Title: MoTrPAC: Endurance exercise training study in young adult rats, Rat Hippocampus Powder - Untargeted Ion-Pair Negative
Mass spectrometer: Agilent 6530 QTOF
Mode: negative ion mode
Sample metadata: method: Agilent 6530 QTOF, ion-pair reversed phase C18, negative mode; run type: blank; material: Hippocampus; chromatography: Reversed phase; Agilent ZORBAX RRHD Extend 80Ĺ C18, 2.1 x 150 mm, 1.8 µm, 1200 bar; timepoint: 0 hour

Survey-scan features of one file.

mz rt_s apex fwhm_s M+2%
447.135 820 1.5e3 9 -
828.045 820 1.5e3 20 -
720.044 820 1.5e3 9 -
730.041 820 1.5e3 30 -
900.066 820 1.4e3 14 -
672.037 820 1.3e3 30 -
626.032 820 1.1e3 11 -
955.069 820 1.0e3 17 -
964.058 820 8.2e2 10 -
858.057 821 1.6e3 42 -
674.041 821 1.5e3 30 -
889.054 821 1.4e3 28 -
838.060 821 1.4e3 14 -
596.018 821 1.3e3 9 -
951.049 821 1.2e3 23 -
634.021 821 1.1e3 11 -
50.216 821 9.5e2 8 -
571.021 821 9.2e2 8 -
934.057 821 8.8e2 4 -
807.047 822 1.9e3 9 -
871.062 822 1.8e3 20 -
112.986 822 1.8e3 41 -
768.054 822 1.7e3 33 -
808.048 822 1.6e3 21 -
766.046 822 1.6e3 29 -
796.037 822 1.5e3 12 -
816.053 822 1.5e3 24 -
613.023 822 1.4e3 13 -
840.062 822 1.4e3 23 -
688.048 822 1.4e3 21 -
694.052 822 1.4e3 13 -
430.292 822 1.3e3 9 -
607.015 822 1.3e3 18 -
984.998 822 1.2e3 19 -
912.056 822 1.1e3 12 -
664.029 822 1.1e3 15 -
549.021 822 7.9e2 8 -
840.051 823 1.9e3 22 -
808.061 823 1.7e3 6 -
748.050 823 1.6e3 14 -
750.049 823 1.5e3 21 -
381.166 823 1.5e3 6 -
905.055 823 1.5e3 10 -
886.073 823 1.5e3 17 -
694.042 823 1.5e3 9 -
540.317 823 1.2e3 12 -
682.037 823 1.2e3 16 -
624.030 823 1.1e3 17 -
894.060 823 1.0e3 28 -
932.070 823 1.0e3 16 -
954.050 823 9.6e2 26 -
669.019 824 2.0e3 17 -
770.051 824 1.8e3 41 -
736.048 824 1.7e3 24 -
611.019 824 1.7e3 15 -
911.033 824 1.6e3 11 -
874.057 824 1.5e3 8 -
888.061 824 1.4e3 34 -
63.993 824 1.2e3 11 -
933.068 824 1.2e3 15 -
921.058 824 1.1e3 13 -
472.251 824 1.1e3 10 -
957.059 824 1.1e3 33 -
573.008 824 9.1e2 7 -
928.065 824 8.2e2 6 -
638.027 824 7.6e2 9 -
862.065 825 1.9e3 12 -
822.051 825 1.6e3 31 -
824.057 825 1.6e3 27 -
764.044 825 1.6e3 19 -
911.052 825 1.5e3 21 -
898.061 825 1.4e3 39 -
712.043 825 1.3e3 25 -
901.070 825 1.3e3 5 -
625.020 825 1.3e3 7 -
892.056 825 1.2e3 6 -
621.014 825 1.2e3 13 -
878.072 825 1.1e3 11 -
544.277 825 9.5e2 10 -
916.080 825 9.5e2 6 -
565.011 825 9.1e2 6 -
987.052 825 8.1e2 9 -
703.032 826 2.0e3 13 -
796.496 826 1.9e3 8 -
844.058 826 1.6e3 38 -
782.480 826 1.6e3 6 -
802.054 826 1.6e3 38 -
722.052 826 1.5e3 11 -
758.056 826 1.4e3 16 -
926.070 826 1.2e3 21 -
402.297 826 1.1e3 17 -
967.053 826 8.7e2 10 -
860.056 827 1.8e3 32 -
793.520 827 1.8e3 5 -
800.055 827 1.8e3 27 -
875.051 827 1.6e3 14 -
832.592 827 1.5e3 4 -
609.018 827 1.4e3 18 -
832.054 827 1.4e3 47 -
995.656 827 1.4e3 4 -
